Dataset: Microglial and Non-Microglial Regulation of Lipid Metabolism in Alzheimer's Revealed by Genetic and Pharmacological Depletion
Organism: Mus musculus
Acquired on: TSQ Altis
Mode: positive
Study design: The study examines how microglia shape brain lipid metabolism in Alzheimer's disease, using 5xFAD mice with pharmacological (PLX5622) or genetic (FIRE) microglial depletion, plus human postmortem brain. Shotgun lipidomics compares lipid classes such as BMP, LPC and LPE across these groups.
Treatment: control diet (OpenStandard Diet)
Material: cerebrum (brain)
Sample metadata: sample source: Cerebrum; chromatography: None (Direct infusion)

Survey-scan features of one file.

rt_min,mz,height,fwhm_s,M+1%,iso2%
5.53,964.4,2.2e5,18,-,-
5.53,640.6,1.8e5,30,-,-
5.54,983.1,2.6e5,18,-,-
5.54,939.2,2.0e5,12,-,-
5.54,666.1,1.4e5,6,-,-
5.56,968.2,2.4e5,19,-,-
5.56,920.4,2.2e5,6,-,-
5.57,647.9,2.5e5,12,-,-
5.57,963.7,2.5e5,23,-,-
5.57,875.7,2.2e5,30,-,-
5.57,944.2,1.5e5,5,-,-
5.58,887.0,2.6e5,9,-,-
5.58,966.6,2.5e5,8,-,-
5.58,954.7,2.4e5,28,-,-
5.58,997.5,2.3e5,24,-,-
5.58,720.5,2.3e5,17,-,-
5.58,604.8,1.4e5,5,-,-
5.60,619.5,2.5e5,14,-,-
5.60,926.6,2.5e5,16,-,-
5.60,931.7,2.4e5,11,-,-
5.60,956.9,2.3e5,10,-,-
5.60,689.7,2.2e5,10,-,-
5.60,960.2,2.1e5,12,-,-
5.60,666.5,2.0e5,21,-,-
5.60,642.8,1.9e5,5,-,-
5.60,685.2,1.5e5,12,-,-
5.61,935.9,2.5e5,10,-,-
5.61,974.9,2.5e5,16,-,-
5.61,954.1,2.2e5,10,-,-
5.62,968.0,2.6e5,5,-,-
5.62,864.1,2.5e5,17,-,-
5.62,984.2,2.4e5,19,-,-
5.62,949.9,2.4e5,22,-,-
5.62,627.4,2.3e5,59,-,-
5.62,625.7,1.8e5,6,-,-
5.62,634.1,1.6e5,12,-,-
5.64,889.1,2.5e5,14,-,-
5.64,996.1,2.3e5,13,-,-
5.64,986.2,2.2e5,9,-,-
5.64,998.5,2.1e5,40,-,-
5.64,888.2,2.1e5,5,-,-
5.64,658.7,2.0e5,48,-,-
5.64,926.0,1.9e5,6,-,-
5.65,979.5,2.5e5,13,97,-
5.65,958.7,2.5e5,287,-,-
5.65,990.3,2.2e5,10,-,-
5.66,942.1,2.2e5,17,-,-
5.68,624.2,2.4e5,6,-,-
5.68,924.0,1.9e5,10,-,-
5.68,625.9,1.7e5,10,-,-
5.69,728.9,2.5e5,15,-,-
5.69,975.6,2.5e5,30,-,-
5.69,996.8,2.5e5,24,-,-
5.69,972.6,2.4e5,33,-,-
5.69,985.8,2.4e5,10,-,-
5.69,951.1,2.4e5,20,70,-
5.69,618.2,2.0e5,30,-,-
5.69,622.6,1.7e5,5,-,-
5.70,873.1,2.3e5,6,-,-
5.70,979.0,2.1e5,12,-,-
5.70,691.8,2.0e5,10,-,-
5.70,644.4,1.9e5,20,-,-
5.70,611.9,1.9e5,10,-,-
5.70,664.5,1.6e5,30,-,-
5.70,648.9,1.5e5,11,-,-
5.72,956.5,2.5e5,39,-,-
5.72,964.8,2.3e5,14,-,-
5.72,606.7,1.7e5,22,-,-
5.73,727.9,2.4e5,6,-,-
5.73,934.8,2.3e5,30,-,-
5.73,878.3,2.1e5,6,-,-
5.73,659.1,2.0e5,30,-,-
5.73,639.7,1.9e5,7,-,-
5.74,635.3,2.2e5,24,-,-
5.74,610.5,1.7e5,7,-,-
5.74,643.9,1.4e5,5,-,-
5.76,937.5,2.5e5,18,-,-
5.76,661.1,2.3e5,23,-,-
5.76,664.0,1.7e5,9,-,-
5.77,974.4,2.5e5,40,-,-
5.77,686.5,2.2e5,34,-,-
5.77,919.2,1.9e5,19,-,-
5.77,655.2,1.8e5,6,-,-
5.78,714.0,2.4e5,10,-,-
5.78,706.9,2.3e5,6,-,-
5.78,922.2,2.3e5,10,-,-
5.78,666.6,2.2e5,46,-,-
5.78,982.1,2.2e5,37,-,-
5.78,977.3,2.0e5,13,-,-
5.78,665.5,2.0e5,19,-,-
5.80,688.5,2.6e5,18,-,-
5.80,997.7,2.5e5,7,-,-
5.80,980.7,2.4e5,199,-,-
5.80,605.2,2.1e5,16,-,-
5.80,994.9,2.1e5,10,84,-
5.80,634.8,1.4e5,11,-,-
5.81,663.5,2.3e5,22,-,-
5.82,978.6,2.3e5,20,-,-
5.82,924.3,2.3e5,22,-,-
5.84,990.4,2.5e5,7,-,-
5.84,627.1,2.3e5,6,-,-
5.84,989.6,2.2e5,8,-,-
5.84,636.5,2.2e5,5,-,-
5.85,639.4,2.5e5,30,-,-
5.85,600.9,2.5e5,5,-,-
5.85,931.8,2.4e5,15,-,-
5.85,613.4,2.4e5,51,-,-
5.85,926.7,2.3e5,4,-,-
5.85,948.0,2.1e5,8,-,-
5.85,922.9,1.7e5,10,-,-
5.85,627.9,1.6e5,13,-,-
5.86,886.1,2.4e5,6,-,-
5.86,666.1,1.9e5,6,-,-
5.86,628.7,1.7e5,16,-,-
5.88,965.2,2.4e5,30,-,-
5.88,974.1,2.1e5,11,-,-
5.88,663.1,2.1e5,5,-,-
5.89,883.1,2.4e5,14,-,-
5.89,943.4,2.4e5,10,-,-
5.89,994.0,2.3e5,11,-,-
5.89,960.4,2.2e5,8,-,-
5.89,616.9,2.0e5,22,-,-
5.91,916.9,2.5e5,18,-,-
5.91,620.5,2.0e5,16,-,-
5.92,977.7,2.5e5,14,-,-
5.92,641.0,2.3e5,30,-,-
5.92,901.1,2.2e5,9,-,-
5.92,639.0,2.0e5,7,-,-
5.92,616.3,2.0e5,26,-,-
5.92,981.2,1.9e5,15,-,-
5.93,907.9,2.5e5,18,-,-
5.93,645.2,2.4e5,22,-,-
5.93,977.0,2.3e5,24,-,-
5.95,678.3,2.3e5,23,-,-
5.95,973.0,2.1e5,18,-,-
5.96,901.9,2.5e5,6,-,-
5.96,973.8,2.5e5,7,-,-
5.96,858.3,2.5e5,10,-,-
5.96,931.3,2.3e5,7,89,-
5.96,979.7,2.3e5,24,-,-
5.96,714.0,1.9e5,5,-,-
5.96,962.0,1.9e5,7,-,-
5.96,648.2,1.8e5,11,-,-
5.97,641.4,2.6e5,29,-,-
5.97,991.1,2.5e5,10,-,-
5.97,984.2,2.5e5,30,-,-
5.97,997.4,2.4e5,27,-,-
5.97,639.7,1.9e5,7,-,-
5.99,890.8,2.5e5,7,-,-
5.99,994.9,2.4e5,27,-,-
5.99,953.2,2.3e5,22,-,-
5.99,627.1,1.9e5,14,-,-
5.99,684.8,1.3e5,5,-,-
6.00,937.3,2.5e5,6,-,-
6.00,991.6,2.3e5,14,-,-
6.00,714.8,2.2e5,21,-,-
6.00,994.1,2.1e5,4,-,-
6.00,961.2,2.0e5,11,-,-
6.00,612.4,1.9e5,10,-,-
6.01,999.1,2.5e5,22,-,-
6.01,959.8,2.5e5,240,-,-
6.01,974.4,2.0e5,14,-,-
6.01,610.7,1.4e5,7,-,-
6.03,976.4,2.4e5,20,-,-
6.03,677.9,1.9e5,10,-,-
6.03,619.1,1.9e5,6,-,-
6.03,665.0,1.7e5,11,-,-
6.04,677.6,2.4e5,14,-,-
6.04,975.3,2.4e5,22,-,-
6.04,978.2,2.4e5,14,-,-
6.04,995.3,2.3e5,4,-,-
6.04,658.6,1.8e5,14,-,-
6.04,666.0,1.7e5,13,-,-
6.04,626.3,1.7e5,41,-,-
6.05,921.3,2.3e5,10,-,-
6.05,966.8,2.1e5,21,-,-
6.05,628.3,1.9e5,30,-,-
6.05,607.9,1.7e5,6,-,-
6.05,625.8,1.5e5,6,-,-
6.07,989.6,2.5e5,10,-,-
6.07,632.9,2.4e5,4,-,-
6.07,690.5,2.3e5,18,-,-
6.07,728.8,2.2e5,7,-,-
6.07,644.6,2.1e5,12,-,-
6.07,650.0,1.4e5,11,-,-
6.08,950.2,2.5e5,18,-,-
6.08,715.8,2.5e5,9,-,-
6.08,652.0,2.4e5,9,-,-
6.08,611.6,2.4e5,6,-,-
6.08,952.1,2.3e5,13,-,-
6.08,949.1,2.1e5,13,-,-
6.08,891.2,2.0e5,7,-,-
6.08,866.9,1.9e5,15,-,-
6.08,877.2,1.8e5,6,-,-
6.09,869.2,2.5e5,15,-,-
6.09,981.6,2.5e5,38,80,-
6.11,958.8,2.5e5,39,-,-
6.11,905.2,2.4e5,11,-,-
6.11,641.9,1.7e5,7,-,-
6.13,604.8,2.4e5,8,-,-
6.13,986.9,2.2e5,16,-,-
6.13,640.3,2.0e5,72,-,-
6.13,608.5,1.9e5,10,-,-
6.13,613.9,1.8e5,15,-,-
6.15,947.6,2.5e5,20,-,-
6.15,890.1,2.5e5,12,-,-
6.15,990.7,2.4e5,20,-,-
6.15,615.7,2.4e5,9,-,-
6.15,907.1,2.3e5,6,-,-
6.15,659.9,1.9e5,7,-,-
6.15,671.9,1.5e5,10,-,-
6.16,618.8,2.3e5,22,-,-
6.16,941.2,2.3e5,20,-,-
6.16,962.1,2.1e5,11,-,-
6.16,936.0,2.1e5,17,-,-
6.16,662.4,1.9e5,35,-,-
6.16,644.0,1.7e5,8,-,-
6.16,702.1,1.6e5,6,-,-
6.17,964.3,2.4e5,37,-,-
6.17,996.4,2.2e5,30,-,-
6.17,657.1,1.9e5,4,-,-
6.19,964.7,2.4e5,19,-,-
6.19,907.6,2.4e5,34,-,-
6.19,628.7,1.6e5,15,-,-
6.20,937.6,2.5e5,30,-,-
6.20,971.8,2.5e5,5,-,-
6.20,958.5,2.4e5,6,-,-
6.20,873.0,2.3e5,6,-,-
6.20,968.2,2.2e5,37,-,-
6.21,977.4,2.5e5,10,-,-
6.21,920.2,2.5e5,30,-,-
6.21,974.7,2.4e5,30,-,-
6.21,955.3,2.3e5,27,-,-
6.21,639.6,2.2e5,10,-,-
6.21,660.5,2.2e5,38,-,-
6.21,938.0,2.2e5,9,-,-
6.21,949.0,2.2e5,34,-,-
6.21,976.8,2.0e5,4,-,-
6.21,663.0,1.9e5,13,-,-
6.23,921.6,2.5e5,16,-,-
6.23,972.4,2.5e5,14,-,-
6.23,965.1,2.3e5,18,-,-
6.23,646.2,1.6e5,8,-,-
6.23,626.6,1.6e5,21,-,-
6.24,934.3,2.5e5,4,-,-
6.24,991.0,2.5e5,16,-,-
6.24,617.7,2.3e5,5,-,-
6.24,627.8,1.9e5,17,-,-
6.25,885.3,2.6e5,12,-,-
6.25,992.8,2.5e5,42,82,-
6.25,649.8,2.3e5,8,-,-
6.25,998.8,2.3e5,20,-,-
6.25,982.0,1.9e5,10,-,-
6.25,642.7,1.9e5,10,-,-
6.27,971.3,2.5e5,7,-,-
6.27,918.3,2.3e5,10,-,-
6.27,634.6,2.1e5,75,-,-
6.27,714.8,2.0e5,12,-,-
6.27,606.5,1.8e5,26,-,-
6.28,932.0,2.4e5,18,-,-
6.28,890.4,2.4e5,10,-,-
6.28,990.0,2.3e5,28,-,-
6.28,638.4,2.3e5,47,-,-
6.28,648.4,2.3e5,10,-,-
6.29,898.0,2.5e5,7,-,-
6.29,951.0,2.2e5,20,-,-
6.31,635.4,2.3e5,17,-,-
6.31,981.2,2.1e5,10,-,-
6.31,607.7,1.6e5,9,-,-
6.32,992.3,2.3e5,4,-,-
6.32,621.7,2.3e5,10,-,-
6.32,671.2,2.1e5,11,-,-
6.32,612.8,1.8e5,6,-,-
6.32,677.8,1.7e5,9,-,-
6.33,649.4,2.5e5,22,-,-
6.33,868.1,2.5e5,3,-,-
6.33,955.8,2.2e5,18,-,-
6.33,955.0,2.0e5,12,-,-
6.33,938.3,2.0e5,5,-,-
6.35,912.1,2.5e5,20,-,-
6.35,978.7,2.5e5,36,-,-
6.35,993.6,2.2e5,12,-,-
6.36,944.7,2.5e5,19,-,-
6.36,614.7,2.4e5,13,-,-
6.36,947.9,2.3e5,11,-,-
6.36,648.5,2.2e5,23,-,-
6.37,689.7,2.5e5,9,-,-
6.37,941.4,2.5e5,6,-,-
6.37,981.6,2.1e5,16,-,-
6.37,986.0,1.8e5,10,-,-
6.39,637.7,2.3e5,15,-,-
6.41,887.1,2.3e5,11,-,-
6.41,992.1,2.2e5,6,-,-
6.41,686.3,2.1e5,11,-,-
6.41,647.1,2.0e5,8,-,-
6.41,664.9,1.7e5,25,-,-
6.43,716.9,2.5e5,4,-,-
6.43,645.1,2.4e5,10,-,-
6.43,602.6,2.3e5,29,-,-
6.43,643.3,2.3e5,55,-,-
6.44,989.4,2.5e5,30,79,-
6.44,613.6,2.3e5,19,-,-
6.44,604.1,2.1e5,21,-,-
6.44,883.8,1.8e5,6,-,-
6.45,951.2,2.3e5,11,-,-
6.45,983.0,2.2e5,22,-,-
6.45,945.1,2.2e5,6,-,-
6.45,715.8,2.1e5,19,-,-
6.45,650.4,2.0e5,22,-,-
6.47,620.3,1.9e5,18,-,-
6.47,644.0,1.9e5,10,-,-
6.48,649.1,2.3e5,14,-,-
6.48,962.3,2.3e5,4,-,-
6.48,982.2,2.2e5,10,-,-
6.48,618.2,2.2e5,16,-,-
6.48,658.4,2.0e5,202,-,-
6.51,960.9,2.2e5,8,-,-
6.51,977.3,2.2e5,25,-,-
6.52,621.7,2.1e5,10,-,-
6.52,936.1,2.0e5,6,-,-
6.53,982.7,2.6e5,13,-,-
6.53,970.3,2.5e5,22,-,-
6.53,962.9,2.5e5,29,-,-
6.53,895.0,2.5e5,9,-,-
6.53,958.6,2.4e5,30,-,-
6.53,616.1,1.9e5,18,-,-
6.55,981.7,2.5e5,169,-,-
6.55,689.7,2.5e5,16,-,-
6.55,865.0,2.3e5,5,-,-
6.55,633.7,2.1e5,19,-,-
6.55,685.8,1.8e5,6,-,-
6.55,627.8,1.4e5,7,-,-
6.56,976.5,2.3e5,171,-,-
6.56,991.8,1.8e5,6,-,-
6.57,890.3,2.5e5,6,-,-
6.57,657.2,2.5e5,18,-,-
6.57,662.8,2.3e5,32,-,-
6.57,618.6,2.2e5,19,-,-
6.59,659.1,2.5e5,15,-,-
6.59,647.9,2.1e5,5,-,-
6.59,879.3,2.0e5,7,-,-
6.59,640.6,1.8e5,10,-,-
6.59,907.2,1.7e5,7,-,-
6.59,614.8,1.7e5,14,-,-
6.59,602.2,1.5e5,6,-,-
6.60,611.7,2.0e5,17,-,-
6.60,614.0,1.7e5,10,-,-
6.60,642.8,1.3e5,14,-,-
6.61,930.3,2.6e5,11,-,-
6.61,889.7,2.5e5,10,-,-
6.61,888.7,2.5e5,3,-,-
6.61,892.7,2.4e5,8,-,-
6.61,943.7,2.3e5,6,94,-
6.61,992.1,2.2e5,10,-,-
6.61,975.1,2.2e5,8,-,-
6.63,967.0,2.5e5,51,-,-
6.63,690.2,2.5e5,12,-,-
6.63,872.2,2.4e5,3,-,-
6.63,940.0,2.2e5,5,-,-
6.64,963.9,2.0e5,26,-,-
6.65,991.3,2.4e5,14,-,-
6.65,920.1,2.1e5,11,-,-
6.65,646.8,1.7e5,7,-,-
6.67,862.0,2.6e5,11,84,-
6.67,901.2,2.2e5,12,-,-
6.67,605.7,1.6e5,5,-,-
6.68,921.0,2.5e5,12,-,-
6.68,937.9,2.4e5,34,-,-
6.68,663.6,2.3e5,20,-,-
6.68,997.1,2.3e5,22,-,-
6.68,650.6,2.0e5,34,-,-
6.69,989.7,2.5e5,21,-,-
6.69,997.7,2.5e5,51,89,-
6.69,604.4,2.5e5,149,-,-
6.69,659.7,2.4e5,20,-,-
6.69,636.7,1.3e5,5,-,-
6.71,918.5,2.5e5,10,-,-
6.71,962.4,2.4e5,9,-,-
6.71,600.8,2.3e5,9,-,-
6.71,686.1,1.4e5,8,-,-
6.72,948.4,2.4e5,10,-,-
6.72,642.4,2.3e5,176,-,-
6.72,958.3,2.1e5,13,-,-
6.72,685.1,1.5e5,10,-,-
6.73,613.3,2.5e5,163,-,-
6.73,980.3,2.4e5,13,-,-
6.73,925.0,2.4e5,9,-,-
6.73,951.5,2.3e5,13,-,-
6.73,941.1,2.1e5,16,-,-
6.73,924.0,2.0e5,6,-,-
6.73,861.0,1.8e5,6,-,-
6.73,931.1,1.8e5,12,-,-
6.73,610.9,1.4e5,7,-,-
6.75,999.4,2.3e5,11,-,-
6.75,602.6,2.3e5,7,-,-
6.75,639.0,2.3e5,7,-,-
6.75,965.1,2.2e5,14,-,-
6.75,645.1,2.0e5,7,-,-
6.75,614.4,2.0e5,41,-,-
6.76,716.0,2.5e5,20,-,-
